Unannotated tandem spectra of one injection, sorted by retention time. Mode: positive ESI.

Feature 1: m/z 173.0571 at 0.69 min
149.9924 <1000>
173.0569 <916>
131.9807 <758>
84.9274 <246>
131.9045 <218>
151.0271 <216>
149.9200 <162>
154.9215 <160>
132.9411 <106>
87.0126 <97>

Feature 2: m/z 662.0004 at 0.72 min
659.9934 <1000>
622.0331 <542>
268.9723 <162>
267.9259 <155>
586.3158 <141>
573.4127 <121>
649.9836 <121>
172.9906 <114>
420.7876 <114>
560.4218 <114>

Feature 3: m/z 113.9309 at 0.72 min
90.9166 <1000>
100.9146 <522>
100.9627 <326>

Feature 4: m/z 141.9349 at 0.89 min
97.9396 <1000>
113.9350 <314>
98.9434 <118>
112.9247 <87>
141.9325 <78>
112.9414 <72>
122.9868 <70>
115.0582 <67>
98.9269 <60>
115.9548 <60>

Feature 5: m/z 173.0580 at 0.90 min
173.0571 <1000>
131.9782 <619>
149.9935 <450>
125.9600 <203>
131.9093 <200>
106.0032 <136>
84.9814 <97>
150.9948 <93>
96.9198 <88>
150.9482 <84>

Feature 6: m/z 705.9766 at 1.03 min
644.0140 <1000>
705.9757 <174>
602.0157 <142>
645.0200 <125>
86.0648 <112>
646.0209 <70>
603.0178 <54>
212.9024 <52>
610.7919 <48>
565.3300 <47>

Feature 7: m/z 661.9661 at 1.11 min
659.9888 <1000>
622.0283 <176>
595.8528 <134>
622.0724 <127>
566.2509 <112>
287.9327 <109>
464.8627 <91>
248.9102 <89>
584.3433 <87>
382.1870 <85>

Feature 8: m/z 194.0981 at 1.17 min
194.0989 <1000>
135.0181 <273>
170.9560 <196>
89.0297 <141>
170.9881 <121>
146.9489 <114>
155.0040 <100>
149.8862 <96>
102.9217 <93>
121.0357 <82>

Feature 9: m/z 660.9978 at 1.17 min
622.0193 <1000>
291.9238 <855>
553.9061 <791>
433.7689 <694>
171.0065 <629>
288.9284 <613>
479.8384 <613>
454.8368 <565>
659.0150 <532>
369.0588 <516>

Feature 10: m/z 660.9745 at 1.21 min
388.0855 <1000>
562.2985 <933>
553.1262 <867>
416.7718 <800>
480.3555 <800>
510.3890 <734>
575.2015 <689>
618.7473 <689>
585.7195 <644>
543.7751 <622>

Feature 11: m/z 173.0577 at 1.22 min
173.0576 <1000>
149.9915 <885>
131.9786 <595>
125.9612 <170>
84.9292 <165>
137.9378 <110>
143.9713 <104>
151.0258 <104>
149.9175 <94>
87.9838 <91>

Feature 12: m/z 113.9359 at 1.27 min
113.9350 <1000>
100.9141 <177>
90.9156 <132>

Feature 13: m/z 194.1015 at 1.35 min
135.0185 <1000>
136.0260 <632>
157.0068 <472>
160.0927 <462>
170.9511 <425>
108.0227 <406>
148.8777 <396>
175.9629 <377>
164.9735 <368>
128.9179 <359>

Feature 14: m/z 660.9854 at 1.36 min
660.9861 <1000>
409.7581 <605>
514.1759 <553>
331.9420 <539>
582.0217 <526>
618.4839 <526>
631.7773 <526>
351.6986 <513>
587.9139 <513>
438.3363 <500>

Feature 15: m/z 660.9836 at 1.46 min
660.9813 <1000>
641.0015 <552>
509.4055 <480>
219.0356 <392>
362.7958 <320>
464.9111 <296>
558.0126 <296>
513.3406 <272>
223.9160 <264>
563.0544 <264>

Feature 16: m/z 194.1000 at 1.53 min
194.0983 <1000>
135.0187 <380>
176.0820 <81>
87.0120 <71>
146.0778 <70>
170.9420 <70>
131.9010 <68>
136.9122 <68>
171.9950 <68>
157.8835 <66>

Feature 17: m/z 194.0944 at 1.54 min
194.0980 <1000>
135.0183 <338>
89.0288 <318>
131.9070 <131>
153.9259 <121>
126.9735 <106>
171.9580 <96>
171.0491 <88>
100.9700 <86>
177.0008 <86>

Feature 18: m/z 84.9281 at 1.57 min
84.9281 <1000>
85.0158 <155>

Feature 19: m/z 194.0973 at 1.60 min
194.0975 <1000>
135.0197 <446>
148.9642 <167>
170.9416 <116>
133.0163 <79>
170.9610 <78>
163.0416 <71>
146.9378 <64>
131.0168 <62>
100.9618 <59>

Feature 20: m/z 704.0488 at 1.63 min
644.0088 <1000>
645.0102 <234>
626.1827 <52>
84.0332 <51>
454.8005 <51>
462.9317 <44>
584.4393 <44>
84.0512 <40>
249.9146 <40>
300.8458 <40>

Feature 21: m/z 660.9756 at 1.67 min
660.9849 <1000>
622.0161 <897>
535.3362 <883>
467.8538 <780>
272.2134 <692>
338.1750 <677>
507.4651 <647>
604.6995 <647>
608.4675 <603>
380.8330 <574>

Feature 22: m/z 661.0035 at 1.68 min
622.0327 <1000>
602.0153 <763>
406.3174 <729>
359.0436 <712>
522.6765 <678>
197.1105 <661>
435.7086 <661>
391.7728 <644>
494.2280 <644>
528.8818 <627>

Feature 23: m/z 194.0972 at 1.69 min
194.0993 <1000>
135.0220 <351>
84.9294 <172>
170.9431 <107>
133.0692 <94>
89.0279 <85>
178.9740 <85>
136.0211 <74>
138.9749 <74>
149.0120 <74>

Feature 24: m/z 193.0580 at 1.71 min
135.0211 <1000>
97.0361 <427>
180.9393 <410>
148.9897 <376>
118.9147 <333>
131.9793 <333>
149.9727 <333>
130.9354 <325>
107.0175 <316>
119.0193 <299>

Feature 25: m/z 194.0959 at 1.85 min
135.0180 <1000>
132.9368 <145>
148.9675 <138>
162.0791 <131>
120.0163 <125>
84.9269 <114>
95.0198 <114>
136.0220 <111>
170.9524 <104>
130.9755 <98>

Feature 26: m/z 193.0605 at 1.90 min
135.0199 <1000>
173.1402 <322>
133.0431 <245>
163.9216 <214>
191.0467 <209>
134.9580 <194>
149.9937 <194>
165.0112 <184>
174.9625 <184>
101.9202 <179>

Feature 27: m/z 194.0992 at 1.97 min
194.0996 <1000>
135.0211 <244>
176.9862 <126>
130.9964 <118>
121.1194 <112>
170.0869 <93>
176.1116 <91>
151.0287 <89>
156.0452 <81>
114.9813 <79>

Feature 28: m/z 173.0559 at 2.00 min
131.9795 <1000>
149.9909 <465>
149.9151 <154>
121.9969 <123>
126.9630 <96>
153.9633 <81>
131.0591 <75>
162.9884 <73>
84.9255 <71>
85.0335 <69>

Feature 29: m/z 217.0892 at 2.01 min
217.0873 <1000>
130.9762 <166>
180.9769 <96>
176.0747 <92>
185.9221 <82>
84.9306 <76>
170.9782 <74>
151.9157 <72>
156.9549 <70>
176.9124 <68>

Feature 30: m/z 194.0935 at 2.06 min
135.0204 <1000>
152.9253 <379>
136.0182 <302>
164.9666 <302>
89.0350 <260>
180.9480 <260>
181.9655 <260>
134.9147 <248>
174.0060 <248>
139.9441 <237>

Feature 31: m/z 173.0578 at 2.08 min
149.9900 <1000>
131.9792 <834>
173.0577 <520>
84.9284 <448>
121.9915 <241>
131.9061 <225>
132.9813 <206>
125.9617 <172>
130.9751 <139>
110.9517 <134>

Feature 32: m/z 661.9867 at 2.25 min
659.9917 <1000>
622.0322 <243>
206.8965 <154>
475.8890 <125>
643.1159 <120>
661.9892 <115>
405.1247 <107>
307.8378 <104>
430.8367 <104>
460.8438 <102>

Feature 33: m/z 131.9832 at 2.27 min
121.9933 <1000>
86.0658 <875>
87.9818 <458>
103.9775 <399>
108.0116 <244>
130.0083 <238>
90.8744 <203>
108.9717 <203>
84.9267 <179>
113.9331 <143>

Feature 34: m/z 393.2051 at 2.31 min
393.2029 <1000>
348.9897 <254>
359.9979 <204>
241.7742 <97>
299.8761 <97>
259.2932 <93>
337.9197 <89>
120.9538 <82>
275.9782 <80>
374.9127 <80>

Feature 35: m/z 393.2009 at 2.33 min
393.1977 <1000>
348.9130 <118>
344.9066 <113>
377.0719 <111>
213.9758 <104>
224.8922 <104>
256.0964 <104>
355.1578 <101>
259.8852 <96>
331.2074 <96>

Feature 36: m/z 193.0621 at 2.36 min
135.0198 <1000>
193.0659 <992>
168.9677 <395>
130.9752 <378>
152.9308 <370>
157.9457 <311>
109.9792 <294>
189.1310 <294>
149.9541 <286>
162.9960 <286>

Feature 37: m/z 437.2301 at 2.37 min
437.2324 <1000>
396.1144 <131>
361.1175 <128>
435.2295 <125>
162.8988 <119>
206.9922 <119>
315.8622 <119>
387.3846 <119>
409.1791 <116>
316.1942 <110>

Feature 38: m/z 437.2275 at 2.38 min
437.2320 <1000>
391.9053 <194>
428.9963 <168>
186.0526 <122>
294.8312 <122>
402.9897 <117>
193.1052 <115>
201.9996 <110>
367.3936 <110>
131.0129 <102>

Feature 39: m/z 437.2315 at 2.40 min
437.2258 <1000>
203.0220 <118>
379.1593 <111>
390.4547 <109>
141.0459 <104>
148.9946 <101>
409.8041 <101>
341.3388 <99>
382.8387 <99>
363.7547 <97>

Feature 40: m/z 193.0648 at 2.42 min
193.0651 <1000>
135.0170 <894>
84.9286 <569>
164.9612 <420>
151.0136 <314>
172.0445 <292>
98.9762 <261>
150.9137 <245>
129.9329 <239>
133.0193 <239>

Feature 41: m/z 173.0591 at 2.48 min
173.0575 <1000>
131.9785 <842>
149.9930 <767>
131.9062 <247>
84.9320 <114>
160.9930 <95>
108.0064 <81>
148.9527 <81>
149.9174 <81>
85.9340 <72>

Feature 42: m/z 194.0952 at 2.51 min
194.0981 <1000>
135.0178 <108>
76.9421 <99>
130.9770 <71>
177.8074 <63>
183.0308 <63>
141.0348 <55>
147.9975 <55>
151.9227 <55>
137.0255 <53>

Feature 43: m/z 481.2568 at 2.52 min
481.2540 <1000>
446.8615 <76>
143.0607 <64>
434.7212 <61>
321.9141 <58>
444.9947 <53>
416.8562 <49>
209.0436 <47>
257.1312 <47>
263.9198 <46>

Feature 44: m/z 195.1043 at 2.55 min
135.0199 <1000>
110.9498 <162>
168.0912 <143>
132.0123 <140>
165.9613 <140>
138.9730 <130>
133.0621 <120>
164.9242 <120>
187.0716 <110>
83.0159 <104>

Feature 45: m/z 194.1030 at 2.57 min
135.0200 <1000>
159.9702 <310>
84.9293 <289>
135.0548 <264>
156.9859 <198>
136.0228 <190>
116.9058 <174>
147.0689 <174>
173.0023 <169>
167.0114 <165>

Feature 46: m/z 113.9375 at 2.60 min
113.9367 <1000>
90.9171 <256>
100.9149 <137>
83.0305 <77>

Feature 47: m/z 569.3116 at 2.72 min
569.3147 <1000>
340.9479 <80>
493.1322 <78>
437.0386 <72>
478.5637 <71>
323.0106 <69>
480.8214 <69>
524.0989 <67>
461.8389 <66>
463.9913 <66>

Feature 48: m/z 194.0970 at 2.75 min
194.0991 <1000>
135.0219 <210>
84.9285 <100>
170.9484 <99>
150.0311 <89>
99.9570 <71>
120.0538 <65>
191.0036 <61>
123.0560 <58>
175.0514 <56>

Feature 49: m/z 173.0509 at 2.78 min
131.9789 <1000>
149.9905 <921>
131.9043 <365>
125.9606 <123>
145.9376 <111>
83.0554 <94>
121.9918 <94>
140.0226 <94>
155.0839 <94>
98.9772 <89>

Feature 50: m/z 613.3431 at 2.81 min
613.3441 <1000>
410.7992 <200>
251.8311 <146>
492.1579 <146>
399.1266 <144>
472.5443 <138>
186.9737 <135>
245.7965 <135>
487.4951 <135>
280.9894 <127>

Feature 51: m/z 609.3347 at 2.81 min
609.3359 <1000>
549.5882 <417>
499.5052 <388>
76.9699 <367>
166.0624 <360>
269.8045 <353>
531.7496 <317>
512.9344 <302>
235.1507 <281>
356.8735 <281>

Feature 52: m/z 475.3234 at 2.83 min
475.3221 <1000>
217.0699 <107>
359.8690 <95>
455.1358 <95>
262.0761 <83>
295.0151 <83>
377.8568 <83>
439.4308 <83>
408.0774 <79>
362.4105 <77>

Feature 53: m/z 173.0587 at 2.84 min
131.9790 <1000>
173.0573 <767>
149.9901 <765>
131.9039 <211>
84.9350 <104>
129.9550 <102>
149.9190 <100>
150.9984 <94>
87.9828 <89>
155.0130 <89>

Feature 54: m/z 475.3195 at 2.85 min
475.3226 <1000>
306.6706 <145>
463.6839 <115>
80.9160 <113>
350.9810 <110>
281.0198 <105>
424.0565 <105>
428.8399 <103>
251.0789 <100>
260.0515 <100>

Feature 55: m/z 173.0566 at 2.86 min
149.9907 <1000>
131.9800 <829>
173.0574 <597>
131.9030 <343>
84.9275 <230>
87.9824 <228>
121.9919 <156>
149.9171 <152>
130.9050 <141>
143.9795 <135>

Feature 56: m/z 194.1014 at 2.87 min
194.0992 <1000>
135.0182 <184>
129.9587 <70>
156.9545 <70>
182.0491 <68>
87.0144 <61>
152.9049 <61>
89.0294 <56>
100.9609 <56>
169.9445 <54>

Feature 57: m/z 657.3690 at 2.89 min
657.3657 <1000>
385.0991 <598>
201.9750 <486>
576.0113 <448>
423.3263 <439>
424.7551 <439>
563.1193 <430>
628.6729 <411>
141.0490 <402>
207.9892 <402>

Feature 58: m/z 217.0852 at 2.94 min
217.0874 <1000>
109.0351 <138>
153.9519 <127>
175.0511 <104>
194.8901 <98>
133.9005 <89>
143.0932 <86>
176.9871 <86>
156.9639 <84>
209.0650 <84>

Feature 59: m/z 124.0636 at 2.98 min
124.0611 <1000>
100.9115 <86>
113.9386 <83>
96.0491 <70>
97.0744 <69>
106.0002 <69>
78.9539 <67>
103.9524 <56>
107.0563 <54>
109.9165 <51>

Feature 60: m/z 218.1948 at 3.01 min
218.1960 <1000>
194.9992 <426>
194.9634 <238>
167.0093 <223>
144.9997 <218>
133.0429 <193>
113.0324 <178>
140.9549 <173>
152.9471 <168>
158.9876 <163>

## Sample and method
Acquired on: maXis
This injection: run type: blank
Study: 20200205 FecalKit LCMS Evaluation
